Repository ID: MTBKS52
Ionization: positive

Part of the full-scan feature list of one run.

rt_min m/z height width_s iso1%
17.29 443.333 4.3e1 6 -
17.29 853.448 2.3e1 5 -
17.29 710.658 1.9e1 4 -
17.30 688.655 6.1e1 9 -
17.30 569.563 4.7e1 13 -
17.30 443.325 4.4e1 10 -
17.30 492.442 3.8e1 13 -
17.30 541.553 3.6e1 10 -
17.30 129.987 2.8e1 12 -
17.30 102.090 1.0e1 3 -
17.31 634.873 6.2e1 6 -
17.31 422.321 5.5e1 5 -
17.31 399.311 4.6e1 9 -
17.31 714.671 4.1e1 12 -
17.31 625.625 3.1e1 3 -
17.31 509.481 2.6e1 7 -
17.32 623.625 6.0e1 9 -
17.32 670.622 5.9e1 3 -
17.32 498.887 5.8e1 3 -
17.32 555.553 4.1e1 5 -
17.32 537.901 3.2e1 4 -
17.32 341.266 2.1e1 7 -
17.33 581.568 5.5e1 3 -
17.33 692.691 4.7e1 5 -
17.33 631.584 4.1e1 12 -
17.33 684.639 3.8e1 5 -
17.33 615.550 3.5e1 6 -
17.33 406.324 3.1e1 7 -
17.33 719.828 1.6e1 3 -
17.33 357.263 1.5e1 4 -
17.33 534.488 6.2e1 17 -
17.33 565.542 5.5e1 7 -
17.33 601.532 3.3e1 4 -
17.33 706.716 3.0e1 8 -
17.33 691.681 2.8e1 3 -
17.33 583.871 2.4e1 6 -
17.33 393.298 2.3e1 9 -
17.33 495.462 1.9e1 6 -
17.33 787.817 1.7e1 5 -
17.33 503.430 1.6e1 4 -
17.33 493.432 1.6e1 4 -
17.34 605.568 6.2e1 12 -
17.34 901.714 5.6e1 5 -
17.34 902.703 5.2e1 3 35
17.34 651.643 5.2e1 22 -
17.34 647.612 4.4e1 10 -
17.34 547.481 3.9e1 7 -
17.35 642.578 5.3e1 3 -
17.35 487.352 5.1e1 9 -
17.35 575.516 4.1e1 4 -
17.35 657.581 3.3e1 5 -
17.35 732.728 2.6e1 5 -
17.35 557.461 2.5e1 5 -
17.35 468.434 1.8e1 3 -
17.35 429.303 1.8e1 3 -
17.35 143.068 1.4e1 5 -
17.36 702.854 5.9e1 11 -
17.36 574.513 5.8e1 3 -
17.36 512.511 5.3e1 14 -
17.36 686.640 5.1e1 11 -
17.36 589.533 4.7e1 8 -
17.36 469.921 4.3e1 12 -
17.36 792.605 2.1e1 4 -
17.36 918.694 2.0e1 5 -
17.36 450.399 2.0e1 3 -
17.36 754.707 2.0e1 5 -
17.36 466.429 1.9e1 4 -
17.37 560.509 6.8e1 8 -
17.37 609.611 6.4e1 3 -
17.37 577.542 5.1e1 11 -
17.37 637.641 5.1e1 5 -
17.37 413.261 4.8e1 3 -
17.37 838.817 4.6e1 9 -
17.37 587.514 4.3e1 12 -
17.37 535.496 3.4e1 10 -
17.37 629.566 3.3e1 6 -
17.37 519.459 1.9e1 6 -
17.38 616.569 6.6e1 4 -
17.38 560.501 6.2e1 9 -
17.38 498.892 6.0e1 9 -
17.38 597.594 5.3e1 8 -
17.38 619.589 4.6e1 5 -
17.38 700.658 4.6e1 10 -
17.38 498.493 4.5e1 19 -
17.38 561.503 4.1e1 5 -
17.38 511.486 3.3e1 7 -
17.38 689.152 1.8e1 4 -
17.38 713.653 1.7e1 3 -
17.38 599.615 1.7e1 5 -
17.39 635.618 6.5e1 7 -
17.39 551.521 5.5e1 23 -
17.39 603.557 5.3e1 6 -
17.39 704.685 5.2e1 15 -
17.39 586.525 4.9e1 4 -
17.39 401.934 2.8e1 8 -
17.39 865.600 2.0e1 3 -
17.39 369.290 1.4e1 4 -
17.39 634.858 5.8e1 7 -
17.39 520.480 5.1e1 3 -
17.39 569.572 4.9e1 4 -
17.39 617.578 4.3e1 9 -
17.39 645.611 3.9e1 4 -
17.39 668.609 3.8e1 7 -
17.39 716.673 3.4e1 3 -
17.39 484.470 2.6e1 3 -
17.39 685.204 2.1e1 5 -
17.39 1042.769 1.8e1 4 -
17.39 707.686 1.7e1 2 -
17.39 791.584 1.7e1 7 -
17.40 702.845 5.9e1 5 -
17.40 508.474 4.6e1 18 -
17.40 525.496 3.5e1 4 -
17.40 689.659 3.3e1 6 -
17.40 523.506 3.3e1 6 -
17.40 570.458 2.7e1 5 -
17.40 468.439 2.5e1 6 -
17.40 516.439 2.0e1 5 -
17.40 143.066 1.7e1 7 -
17.40 748.741 1.4e1 4 -
17.41 593.567 6.4e1 12 -
17.41 614.559 5.5e1 5 -
17.41 537.504 4.3e1 4 -
17.41 494.458 4.3e1 6 -
17.41 506.456 3.8e1 8 -
17.41 870.767 2.5e1 11 -
17.42 688.664 5.8e1 5 -
17.42 633.613 4.4e1 4 -
17.42 659.610 4.4e1 9 -
17.42 413.273 4.2e1 5 -
17.42 186.140 1.6e1 5 -
17.43 642.587 6.0e1 9 -
17.43 656.599 5.7e1 20 -
17.43 678.665 5.7e1 5 -
17.43 634.871 5.2e1 4 -
17.43 651.653 4.1e1 5 -
17.43 667.668 3.5e1 3 -
17.43 730.686 3.5e1 5 -
17.43 728.691 3.4e1 3 -
17.43 742.471 2.1e1 3 -
17.43 472.472 1.4e1 5 -
17.44 581.573 5.7e1 6 -
17.44 763.496 3.9e1 2 -
17.44 511.506 3.0e1 5 -
17.44 673.621 2.9e1 3 -
17.44 809.855 2.2e1 13 -
17.44 385.285 1.5e1 4 -
17.44 690.666 5.7e1 8 -
17.44 496.473 4.2e1 5 -
17.44 528.543 4.0e1 4 -
17.44 671.626 2.7e1 7 -
17.44 516.450 2.4e1 5 -
17.45 706.698 4.3e1 6 -
17.46 609.600 6.6e1 7 -
17.46 595.590 6.0e1 6 -
17.46 572.503 5.6e1 16 -
17.46 549.494 4.3e1 3 -
17.46 764.514 4.2e1 5 -
17.46 670.608 4.1e1 10 -
17.46 482.463 3.5e1 3 -
17.46 425.362 2.7e1 5 -
17.46 486.484 2.0e1 4 -
17.47 591.551 6.0e1 9 -
17.47 802.450 5.5e1 2 -
17.47 684.628 4.5e1 5 -
17.47 563.520 4.1e1 5 -
17.47 533.461 3.4e1 5 -
17.47 639.654 3.4e1 8 -
17.47 750.499 2.7e1 4 -
17.47 687.457 2.6e1 3 -
17.48 759.380 7.1e1 3 -
17.48 882.474 5.4e1 3 -
17.48 708.485 5.1e1 4 -
17.48 692.688 5.0e1 8 -
17.48 546.483 5.0e1 6 -
17.48 637.643 4.8e1 4 -
17.48 1137.433 4.6e1 3 -
17.48 665.342 4.5e1 3 -
17.48 146.981 3.9e1 7 -
17.48 730.705 3.8e1 4 -
17.48 698.639 3.7e1 6 -
17.48 629.564 3.2e1 4 -
17.48 975.419 2.8e1 3 -
17.48 480.442 2.5e1 5 -
17.48 476.403 2.0e1 8 -
17.49 574.519 6.5e1 14 -
17.49 834.458 5.4e1 3 -
17.49 697.626 2.9e1 6 -
17.50 664.657 6.7e1 9 59
17.50 526.516 6.4e1 8 -
17.50 649.628 5.4e1 7 -
17.50 626.631 3.4e1 7 -
17.50 645.478 2.7e1 4 -
17.50 507.462 2.6e1 7 -
17.50 644.585 7.0e1 3 -
17.50 115.084 6.9e1 68 -
17.50 678.678 6.6e1 4 -
17.50 623.616 6.0e1 15 -
17.50 661.632 5.1e1 11 -
17.50 677.659 4.3e1 7 -
17.50 525.506 3.6e1 7 -
17.50 689.664 2.4e1 4 -
17.50 619.425 2.3e1 4 -
17.51 631.584 5.1e1 8 -
17.51 553.540 4.9e1 8 -
17.51 482.456 3.5e1 7 -
17.51 547.486 3.0e1 5 -
17.51 544.474 2.9e1 6 -
17.51 542.553 2.8e1 4 -
17.51 452.409 1.9e1 5 -
17.51 313.226 1.8e1 3 -
17.51 724.654 1.7e1 6 -
17.51 517.436 1.3e1 5 -
17.52 609.609 5.8e1 7 -
17.52 581.567 5.1e1 4 -
17.52 549.505 4.2e1 7 -
17.52 484.482 3.7e1 4 -
17.52 470.451 2.4e1 7 -
17.52 719.695 2.0e1 4 -
17.53 644.598 6.7e1 5 59
17.53 510.493 6.5e1 30 -
17.53 635.613 6.0e1 3 -
17.53 421.326 5.1e1 9 -
17.53 506.462 4.8e1 8 -
17.53 700.654 4.6e1 12 -
17.53 535.490 4.0e1 10 -
17.53 555.561 3.3e1 7 -
17.53 680.685 3.3e1 3 -
17.53 673.880 2.7e1 5 -
17.53 902.696 2.6e1 5 -
17.53 726.652 2.0e1 5 -
17.53 699.642 1.9e1 5 -
17.53 917.683 1.6e1 7 -
17.54 674.643 6.4e1 12 -
17.54 579.552 6.2e1 20 -
17.54 537.509 5.0e1 5 -
17.54 639.640 4.6e1 7 -
17.54 601.517 4.6e1 11 -
17.54 561.507 3.6e1 10 -
17.54 603.565 3.6e1 5 -
17.54 541.534 3.5e1 8 -
17.54 129.989 3.4e1 6 -
17.54 629.553 3.2e1 3 -
17.54 712.664 3.0e1 6 -
17.55 567.557 5.7e1 6 -
17.55 637.627 5.0e1 5 -
17.55 494.462 4.2e1 7 -
17.55 539.521 3.8e1 4 -
17.55 906.801 3.3e1 5 -
17.55 513.403 2.7e1 3 -
17.55 667.671 2.5e1 6 -
17.55 186.145 2.2e1 3 -
17.55 556.446 1.5e1 6 -
17.55 512.505 5.7e1 22 -
17.55 642.577 5.2e1 6 -
17.55 702.673 4.9e1 4 -
17.55 589.536 4.4e1 5 -
17.55 611.610 4.0e1 4 -
17.55 716.693 3.3e1 6 -
17.55 338.338 3.1e1 5 -
17.55 401.926 2.7e1 7 -
17.55 490.432 1.7e1 4 -
17.56 666.684 5.8e1 4 -
17.56 961.568 4.2e1 6 -
17.56 575.524 4.0e1 5 -
17.56 558.488 3.8e1 3 -
17.56 714.662 3.3e1 6 -
17.56 537.896 2.2e1 3 -
17.56 478.428 2.2e1 5 -
17.56 701.529 1.8e1 4 -
17.57 542.539 4.1e1 4 -
17.57 492.449 2.3e1 3 -
17.57 393.299 2.1e1 6 -
17.59 581.573 4.1e1 6 -
17.59 713.656 1.6e1 10 -
17.60 659.613 3.7e1 4 -
17.60 708.708 2.5e1 4 -
17.60 923.777 2.2e1 7 -
17.60 708.511 1.4e1 3 -
17.60 217.105 1.4e1 6 -
17.61 802.771 4.4e1 4 30
17.61 663.659 3.3e1 4 -
17.61 575.402 2.3e1 7 -
17.61 687.661 2.1e1 5 -
17.61 157.079 4.4e1 7 -
17.61 651.649 3.7e1 4 -
17.61 841.762 1.9e1 4 -
17.62 692.701 3.8e1 3 -
17.62 661.618 3.7e1 6 -
17.62 673.872 3.5e1 11 -
17.62 583.868 2.4e1 7 -
17.62 503.411 1.2e1 4 -
17.63 593.574 6.4e1 4 -
17.63 1178.754 4.6e1 8 -
17.63 413.259 4.5e1 12 -
17.63 421.319 4.0e1 4 -
17.63 1074.739 3.6e1 7 -
17.63 991.786 2.8e1 5 -
17.63 726.670 2.6e1 6 -
17.63 975.781 2.2e1 5 -
17.63 1008.795 1.7e1 3 -
17.64 802.784 4.9e1 5 -
17.64 1006.739 3.2e1 3 -
17.64 533.467 2.9e1 4 -
17.64 782.175 2.5e1 3 -
17.65 870.767 4.0e1 10 -
17.65 1450.718 2.8e1 5 -
17.65 787.827 2.4e1 6 -
17.65 514.528 2.1e1 9 -
17.65 1414.673 1.7e1 5 -
17.65 341.256 1.7e1 3 -
17.65 796.755 1.5e1 3 -
17.65 962.806 1.2e1 5 -
17.66 609.597 6.3e1 7 -
17.66 901.696 5.8e1 5 -
17.66 553.542 4.8e1 3 -
17.66 583.581 3.9e1 4 -
17.66 665.675 3.2e1 6 -
17.66 698.637 3.2e1 4 -
17.66 923.797 2.7e1 4 -
17.66 559.475 2.3e1 4 -
17.66 548.509 6.2e1 3 -
17.66 469.922 5.3e1 12 -
17.66 692.687 4.8e1 8 -
17.66 706.706 4.4e1 3 -
17.66 597.601 4.3e1 3 -
17.66 741.858 3.7e1 9 -
17.66 575.524 3.6e1 5 -
17.66 1013.814 2.6e1 4 -
17.66 961.564 2.6e1 6 -
17.66 527.524 2.0e1 5 -
17.67 560.510 5.7e1 6 -
17.67 631.589 5.0e1 5 -
17.67 558.482 2.8e1 4 -
17.67 703.858 2.8e1 7 -
17.67 839.826 2.7e1 5 -
17.67 447.892 2.7e1 4 -
17.68 638.644 6.8e1 9 -
17.68 586.524 4.5e1 7 -
17.68 603.543 4.3e1 5 -
17.68 809.845 3.7e1 4 -
17.68 530.830 2.4e1 9 -
17.68 515.887 1.6e1 5 -
17.69 658.612 6.6e1 14 -
17.69 567.549 4.5e1 3 -
17.69 157.082 4.0e1 6 -
17.69 535.489 3.3e1 4 -
17.69 666.808 2.8e1 8 -
17.69 903.746 2.0e1 5 -
17.69 635.851 1.6e1 3 -
17.70 605.566 5.7e1 12 -
17.70 688.658 5.1e1 16 -
17.70 553.529 4.6e1 5 -
17.70 668.595 3.3e1 3 -
17.70 612.625 2.8e1 3 -
17.70 742.702 2.1e1 4 -
17.70 1127.761 1.9e1 10 -
17.70 650.824 1.4e1 5 -
17.71 678.675 5.7e1 6 -
17.71 734.770 5.6e1 6 -
17.71 614.549 5.5e1 16 -
17.71 639.629 3.7e1 6 -
17.71 694.710 3.4e1 6 -
17.71 855.803 3.3e1 8 -
17.71 421.326 2.6e1 2 -
17.71 685.639 2.3e1 5 -
17.71 939.763 1.4e1 5 -
17.72 546.493 5.4e1 9 -
17.72 628.554 4.7e1 5 -
17.72 537.502 4.3e1 8 -
17.72 537.907 3.6e1 9 -
17.72 129.986 3.1e1 9 -
17.72 509.468 3.0e1 4 -
17.72 526.523 6.3e1 15 -
17.72 522.495 5.9e1 4 50
17.72 577.544 5.2e1 7 -
17.72 647.610 4.9e1 9 -
17.72 589.537 4.2e1 4 -
17.72 601.529 3.8e1 7 -
17.72 802.771 3.8e1 5 -
17.72 696.642 3.8e1 5 -
17.72 570.596 3.5e1 4 -
17.72 902.727 2.8e1 3 -
17.72 484.480 2.6e1 7 -
17.72 468.450 2.4e1 13 -
17.73 662.657 6.6e1 4 -
17.73 644.593 6.6e1 14 -
17.73 579.549 5.3e1 5 -
17.73 565.543 5.1e1 10 -
17.73 496.471 4.8e1 5 -
17.73 680.662 4.4e1 4 -
17.73 542.545 4.2e1 6 -
17.73 558.489 3.8e1 3 -
17.74 674.648 6.2e1 11 -
17.74 652.654 6.2e1 6 -
17.74 609.603 5.7e1 4 -
17.74 642.584 4.6e1 9 -
17.74 541.538 3.5e1 9 -
17.74 653.671 3.2e1 7 -
17.74 401.931 3.0e1 5 -
17.74 686.448 2.8e1 4 -
